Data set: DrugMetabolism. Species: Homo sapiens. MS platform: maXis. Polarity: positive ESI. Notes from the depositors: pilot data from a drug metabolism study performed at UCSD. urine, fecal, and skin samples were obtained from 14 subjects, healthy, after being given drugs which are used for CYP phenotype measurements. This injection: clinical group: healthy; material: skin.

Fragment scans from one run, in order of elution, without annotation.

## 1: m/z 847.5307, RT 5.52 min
311.2964:16 312.2992:3 804.0245:3 814.5036:2 843.6158:3 844.5072:3 844.6196:3 845.0543:12 845.5509:14 847.5317:100

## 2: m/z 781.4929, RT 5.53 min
89.0562:1 133.0823:1 311.2955:12 312.2969:4 770.9995:1 778.4916:1 779.0134:7 779.4178:2 779.5142:8 781.4922:100

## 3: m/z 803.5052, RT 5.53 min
311.2959:11 312.3012:4 383.3139:1 792.5125:2 799.5881:2 800.4714:1 800.5927:3 801.0275:9 801.5299:8 803.5038:100

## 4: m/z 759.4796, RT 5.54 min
117.0882:2 133.0831:2 311.2941:10 312.2955:2 748.4888:2 756.4500:2 756.5616:2 756.9987:6 757.4989:7 759.4795:100

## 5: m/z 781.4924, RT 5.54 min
133.0800:3 311.2975:16 312.2989:5 777.5215:3 778.5912:3 779.0137:8 779.4156:26 779.5166:14 779.9844:5 781.4913:100

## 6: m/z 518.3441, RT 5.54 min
166.0880:2 232.1294:2 309.2772:2 473.3087:2 475.2948:3 485.3408:2 515.3902:8 516.3348:4 516.3990:3 518.3426:100

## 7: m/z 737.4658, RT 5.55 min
177.1106:4 261.1074:1 311.2952:10 312.3013:2 726.9670:1 734.5021:2 734.9871:10 735.3940:42 735.4879:11 737.4661:100

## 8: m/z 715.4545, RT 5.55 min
133.0832:4 177.1095:3 311.2974:11 312.2988:3 633.4536:4 634.4525:2 712.5362:3 712.9746:5 713.4727:7 715.4523:100

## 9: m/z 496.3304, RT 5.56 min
89.0552:4 133.0829:5 144.0726:4 277.2192:3 295.2270:3 441.2167:4 493.8518:3 494.3327:3 494.5700:34 496.3302:100

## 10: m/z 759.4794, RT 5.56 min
101.0915:5 117.0885:7 233.1734:6 311.2943:8 677.4855:5 755.5559:8 756.9921:9 757.4788:8 757.9677:5 759.4774:100

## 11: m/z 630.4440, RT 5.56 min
81.0273:67 117.0898:44 175.1302:72 186.1219:100 215.1454:54 233.1702:70 389.2520:35 447.2967:55 627.4449:56 628.4597:45

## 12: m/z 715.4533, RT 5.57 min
311.2966:12 312.3025:2 633.4503:6 634.4604:3 711.5460:2 712.5410:3 712.9672:7 713.4606:6 713.9388:2 715.4542:100

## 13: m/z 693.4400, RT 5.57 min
133.0889:2 311.2976:11 312.2961:4 337.1091:3 571.4208:3 690.9728:6 691.3655:49 691.4649:6 691.9367:3 693.4393:100

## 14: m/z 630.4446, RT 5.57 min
117.0874:42 157.1001:43 175.1350:65 186.1221:100 215.1426:51 233.1731:28 244.1642:42 389.2522:37 563.3784:31 573.4314:29

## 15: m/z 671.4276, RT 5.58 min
311.2970:14 312.2990:4 589.4297:9 668.4548:3 668.5187:3 668.9515:9 669.4507:10 669.5244:4 669.9209:4 671.4265:100

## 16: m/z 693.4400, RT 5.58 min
311.2952:14 337.1122:3 571.4138:3 611.4758:2 690.4929:6 691.3691:80 691.4611:10 691.9064:4 693.4404:100

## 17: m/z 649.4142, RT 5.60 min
311.2934:7 337.1049:32 338.1014:3 638.9295:2 646.4417:4 646.9372:2 647.3509:4 647.4030:4 647.4513:6 649.4141:100

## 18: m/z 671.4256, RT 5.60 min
311.2943:12 312.2986:10 589.4239:24 668.4587:12 668.7318:13 668.9449:12 669.4137:22 669.4846:14 669.5237:19 671.4271:100

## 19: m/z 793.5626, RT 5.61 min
179.1020:4 337.1048:12 467.3317:4 789.5444:10 789.5814:7 790.4872:6 790.5759:6 791.4870:6 791.5482:6 793.5582:100

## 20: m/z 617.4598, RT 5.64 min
87.0392:4 200.1234:3 289.9441:4 455.9866:3 477.9893:4 540.0087:13 558.0121:6 614.4698:3 615.4340:6 617.4608:100

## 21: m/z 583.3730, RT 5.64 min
277.1425:3 311.2936:19 427.3755:3 441.2500:3 555.3176:3 558.0180:5 569.3161:3 581.3634:6 581.4158:6 583.3730:100

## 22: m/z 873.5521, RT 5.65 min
178.1313:4 445.2330:3 532.4353:3 869.5335:3 869.5847:6 870.5526:4 870.6285:4 871.5291:5 871.6230:10 873.5514:100

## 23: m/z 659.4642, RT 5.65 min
175.1320:15 186.1240:13 215.1474:17 656.0706:65 656.4135:100 656.7467:38 657.0819:25 657.4431:17 657.4907:21 659.4647:13

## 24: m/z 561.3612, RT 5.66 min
213.1542:6 310.3072:6 311.2954:7 312.3028:10 411.3716:7 550.3720:7 558.4212:6 559.3986:20 559.8486:7 561.3637:100

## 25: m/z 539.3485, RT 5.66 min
144.1075:3 171.0985:3 293.2807:3 311.2894:7 423.3548:3 497.2407:3 537.3325:4 537.3802:13 537.4249:4 539.3475:100

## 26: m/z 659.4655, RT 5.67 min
117.0880:25 186.1245:72 215.1453:25 447.2909:26 656.0775:100 656.4083:96 656.7464:68 657.0793:44 657.4272:25 657.4894:48

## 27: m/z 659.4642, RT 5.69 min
117.0891:67 157.1016:39 157.1209:54 175.1314:72 186.1230:100 215.1469:68 389.2492:56 656.0797:48 656.4057:44 657.4865:53

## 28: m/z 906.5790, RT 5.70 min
227.2012:11 311.2963:4 445.3687:3 881.5390:3 903.5540:87 904.0549:76 904.5579:41 905.0591:19 906.5789:100

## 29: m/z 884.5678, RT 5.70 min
166.0883:2 177.1086:2 227.2013:10 228.2031:2 880.6054:30 881.5472:49 882.0447:57 882.5513:20 883.0427:14 884.5670:100

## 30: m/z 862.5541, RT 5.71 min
131.0677:2 133.0841:2 177.1112:2 227.2003:15 311.2999:2 859.5294:39 860.0346:30 860.5387:16 861.0357:6 862.5525:100

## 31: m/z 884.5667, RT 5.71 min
227.2001:11 228.2037:3 880.6013:32 881.5438:68 881.6016:21 882.0419:51 882.5464:31 882.5938:18 883.0570:12 884.5646:100

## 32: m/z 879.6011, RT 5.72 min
177.1095:4 227.2004:14 423.3139:5 483.3410:4 875.5657:5 875.6521:4 876.6012:4 877.5969:6 877.6294:6 879.6008:100

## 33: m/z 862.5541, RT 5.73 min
177.1113:5 227.2012:20 459.3241:10 461.3486:3 858.5499:4 859.5297:60 860.0324:57 860.5346:30 861.0331:16 862.5529:100

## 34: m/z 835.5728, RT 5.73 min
221.1399:3 227.2002:21 228.2030:3 311.3023:2 397.3287:4 831.6214:3 832.5310:3 832.5990:3 833.5766:6 835.5735:100

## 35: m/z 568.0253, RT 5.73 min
89.0551:4 124.0813:3 133.0825:4 166.0872:6 177.1132:3 188.1000:5 565.3920:6 565.4441:4 566.3729:4 568.0253:100

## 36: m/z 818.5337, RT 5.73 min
133.0824:4 144.0748:3 177.1104:4 227.1994:15 815.5043:20 816.0106:16 816.5109:11 816.5488:11 817.0146:4 818.5272:100

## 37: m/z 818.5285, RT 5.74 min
89.0560:2 133.0830:2 177.1113:2 227.2010:8 228.2050:1 815.5043:18 816.0057:17 816.5121:10 816.5480:10 818.5283:100

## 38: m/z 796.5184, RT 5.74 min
133.0837:3 227.1997:8 459.3248:3 792.5519:10 793.4902:11 793.5490:5 793.9979:13 794.4946:5 794.5447:9 796.5142:100

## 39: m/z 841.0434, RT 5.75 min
89.0555:7 227.1998:14 796.5232:5 815.4923:5 837.5179:85 838.0212:100 838.5237:39 839.0158:15 839.5165:7 841.0432:83

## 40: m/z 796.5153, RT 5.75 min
89.0560:1 133.0840:2 177.1106:2 227.1998:7 365.1384:1 792.5530:2 793.4920:13 793.9990:11 794.5321:13 796.5147:100

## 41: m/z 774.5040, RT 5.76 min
89.0569:2 133.0823:3 177.1121:3 227.2020:6 459.3232:3 771.4790:7 771.9818:7 772.0209:7 772.5281:8 774.5018:100

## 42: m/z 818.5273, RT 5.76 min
89.0590:4 177.1062:5 227.2008:23 228.2045:6 365.1317:5 815.5038:75 816.0060:59 816.5051:28 817.0154:17 818.5270:100

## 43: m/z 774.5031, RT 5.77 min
89.0557:1 133.0832:1 177.1116:1 227.2000:5 438.2858:1 771.4818:11 771.9901:9 772.0227:11 772.5225:10 774.5023:100

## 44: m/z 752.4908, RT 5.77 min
89.0555:2 133.0830:3 177.1119:2 178.1118:1 188.1020:1 227.2009:4 749.4637:4 750.0084:8 750.5108:6 752.4900:100

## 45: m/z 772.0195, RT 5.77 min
117.0867:23 157.1190:22 175.1304:18 177.1107:17 221.1384:16 227.2001:60 768.4981:19 768.9919:16 769.5424:17 772.0173:100

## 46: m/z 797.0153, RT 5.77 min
133.0812:7 227.1994:26 228.2013:7 337.1083:14 793.4908:80 793.9904:72 794.4974:40 795.0170:11 795.4926:15 797.0153:100

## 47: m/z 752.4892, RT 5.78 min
133.0827:1 166.0879:1 188.1056:1 227.2018:4 741.4924:1 741.9996:1 749.4619:6 750.0005:8 750.5126:6 752.4888:100

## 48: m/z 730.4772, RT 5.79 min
89.0549:1 133.0844:2 177.1121:1 188.1014:1 227.1988:1 719.4897:1 727.4527:2 727.9965:6 728.4973:5 730.4762:100

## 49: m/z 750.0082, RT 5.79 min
133.0845:40 166.0885:27 177.1121:37 210.1180:24 221.1342:18 227.2018:100 746.4982:21 746.9648:24 747.4998:29 747.5435:52

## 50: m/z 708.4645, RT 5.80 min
89.0564:1 133.0830:1 177.1118:1 227.2037:1 365.1402:1 697.4721:1 705.4437:1 705.9810:6 706.4859:5 708.4630:100

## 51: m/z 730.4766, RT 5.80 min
133.0829:1 166.0899:1 188.1035:1 227.2002:2 697.4696:1 719.4857:1 727.4509:3 727.9944:6 728.4985:8 730.4769:100

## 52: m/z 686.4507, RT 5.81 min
89.0551:2 117.0870:2 133.0834:2 177.1102:2 186.1228:2 215.1445:1 675.4606:1 683.9708:9 684.4726:6 686.4497:100

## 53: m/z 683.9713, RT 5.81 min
89.0553:30 133.0809:30 177.1106:23 188.1003:12 215.1461:12 221.1371:15 233.1740:12 675.4589:18 675.9601:17 683.9713:100

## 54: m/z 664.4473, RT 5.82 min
89.0557:60 133.0831:79 155.0995:34 177.1125:65 221.1405:33 653.4470:34 653.9449:39 661.4528:32 661.9590:87 662.4628:100

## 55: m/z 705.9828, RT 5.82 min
89.0549:37 188.1010:31 227.1978:41 365.1339:71 675.4672:22 702.5216:27 703.4496:28 703.5001:31 703.5364:33 705.9868:100

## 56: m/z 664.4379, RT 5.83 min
89.0551:1 133.0835:2 177.1117:2 199.1248:1 221.1354:1 653.4446:2 653.9480:1 661.9593:7 662.4601:5 664.4370:100

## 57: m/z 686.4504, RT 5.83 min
117.0874:3 133.0814:2 175.1313:3 186.1231:4 215.1430:2 244.1665:2 683.4295:2 683.9708:6 684.4726:4 686.4506:100

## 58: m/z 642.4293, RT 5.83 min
89.0555:3 117.0884:2 133.0829:2 177.1102:3 199.1220:1 221.1381:2 243.1552:1 639.9454:4 640.4526:3 642.4244:100

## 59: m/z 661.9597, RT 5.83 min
89.0557:27 133.0843:16 166.0869:15 177.1130:19 380.2856:10 653.4509:20 653.9454:12 658.4953:12 659.4776:12 661.9587:100

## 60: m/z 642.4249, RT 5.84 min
89.0547:2 133.0839:2 144.0768:1 177.1119:1 188.1017:1 631.4341:2 631.9335:1 639.9485:5 640.4437:3 642.4241:100
